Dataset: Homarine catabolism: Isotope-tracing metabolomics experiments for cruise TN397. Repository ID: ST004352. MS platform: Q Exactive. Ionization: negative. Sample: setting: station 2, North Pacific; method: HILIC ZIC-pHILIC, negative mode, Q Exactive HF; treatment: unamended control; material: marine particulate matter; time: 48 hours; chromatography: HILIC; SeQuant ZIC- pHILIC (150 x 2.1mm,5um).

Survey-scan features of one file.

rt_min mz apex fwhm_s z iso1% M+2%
7.81 151.0616 5.9e4 27 - - -
7.83 152.0459 7.4e4 36 - - -
7.84 61.0269 9.1e4 6 - - -
7.84 115.0058 4.0e4 6 - - -
7.86 228.0698 6.6e4 31 - - -
7.86 114.9352 4.6e4 20 - - -
7.87 79.0290 8.0e4 12 - - -
7.87 204.0889 5.9e4 8 - - -
7.87 157.0115 5.4e4 7 - - -
7.89 228.0889 7.2e4 13 - - -
7.89 107.0491 5.8e4 11 - - -
7.90 90.0087 3.4e5 4 - - -
7.90 61.0359 1.2e5 21 - - -
7.90 184.0622 9.9e4 10 - - -
7.90 158.0465 9.6e4 11 - - -
7.90 94.0400 8.8e4 7 - - -
7.90 203.0934 8.4e4 15 - - -
7.90 179.0565 7.7e4 27 - - -
7.90 140.0457 7.6e4 13 - - -
7.90 191.0933 7.4e4 23 - - -
7.90 169.0513 7.1e4 15 - - -
7.90 155.0355 6.9e4 5 - - -
7.90 142.0402 6.7e4 6 - - -
7.90 109.0508 6.3e4 11 - - -
7.90 164.0459 5.9e4 18 - - -
7.90 93.0276 5.1e4 9 - - -
7.92 66.0085 3.7e5 11 - - -
7.92 164.0823 5.9e4 8 - - -
7.93 211.9120 5.5e4 6 - - -
7.96 102.0549 3.0e5 23 - - -
7.96 139.0504 7.3e4 25 - - -
7.97 76.9869 3.5e5 9 - - -
7.97 116.0244 2.2e5 5 - - -
7.97 76.0028 2.1e5 6 - - -
7.97 98.0349 1.1e5 25 - - -
7.97 88.0393 9.5e4 14 - - -
7.97 117.0192 9.0e4 9 - - -
7.97 94.0035 7.9e4 14 - - -
7.97 185.0216 6.6e4 9 - - -
7.97 174.0666 6.6e4 21 - - -
7.97 112.0394 5.9e4 33 - - -
8.00 100.9845 1.2e5 91 - - -
8.00 63.9994 1.1e5 182 - - -
8.03 78.9046 6.6e4 9 - - -
8.03 78.9657 5.9e4 15 - - -
8.03 80.0106 4.6e4 20 - - -
8.05 115.0754 2.6e5 27 - - -
8.05 74.9926 1.4e5 26 - - -
8.05 117.0741 1.0e5 13 - - -
8.05 235.1213 7.7e4 17 - - -
8.06 277.9223 2.2e5 10 - - -
8.06 61.0270 1.3e5 12 - - -
8.06 92.0325 7.2e4 10 - - -
8.06 109.0050 7.2e4 26 - - -
8.06 93.0003 5.1e4 7 - - -
8.08 195.9975 3.0e5 11 - - -
8.08 303.6814 1.1e5 51 - - -
8.09 197.9955 3.0e5 12 - - -
8.09 279.9201 1.2e5 9 - - -
8.09 80.9291 8.4e4 34 - - -
8.09 95.9750 7.6e4 17 - - -
8.09 110.0237 7.0e4 45 - - -
8.11 61.9982 1.5e5 20 - - -
8.11 181.8416 6.0e4 11 - - -
8.11 305.6793 5.5e4 9 - - -
8.12 121.0285 1.6e5 102 - - -
8.12 275.9243 1.3e5 10 - - -
8.12 61.0269 1.2e5 7 - - -
8.12 135.9700 6.3e4 13 - - -
8.14 61.1153 3.6e5 39 - - -
8.14 266.0897 2.7e5 13 - - -
8.14 268.0772 1.4e5 14 - - -
8.14 61.0056 1.0e5 21 - - -
8.14 256.2364 8.4e4 31 - - -
8.15 180.8415 3.8e5 40 - - -
8.15 158.0075 3.4e5 85 - - -
8.15 73.0158 9.0e4 6 - - -
8.19 138.0221 1.0e5 39 - - -
8.19 119.0241 9.5e4 8 - - -
8.19 290.0072 8.5e4 34 - - -
8.19 161.0460 7.4e4 9 - - -
8.20 177.0776 1.9e5 7 - - -
8.20 160.8423 1.3e5 22 - - -
8.20 63.9994 1.0e5 34 - - -
8.20 61.0368 1.0e5 11 - - -
8.20 152.0457 8.6e4 4 - - -
8.20 117.0911 7.9e4 26 - - -
8.22 348.9981 1.8e5 10 - - -
8.22 135.0303 1.3e5 21 - - -
8.22 61.0269 9.4e4 14 - - -
8.23 84.0192 1.4e5 15 - - -
8.23 94.9127 1.4e5 31 - - -
8.23 78.9306 8.1e4 34 - - -
8.23 256.8792 7.2e4 12 - - -
8.23 160.0621 7.1e4 7 - - -
8.23 228.0697 5.4e4 5 - - -
8.25 115.0390 1.2e5 30 - - -
8.26 347.0001 1.3e5 15 - - -
8.26 162.8403 8.2e4 15 - - -
8.28 303.8868 3.5e5 7 - - -
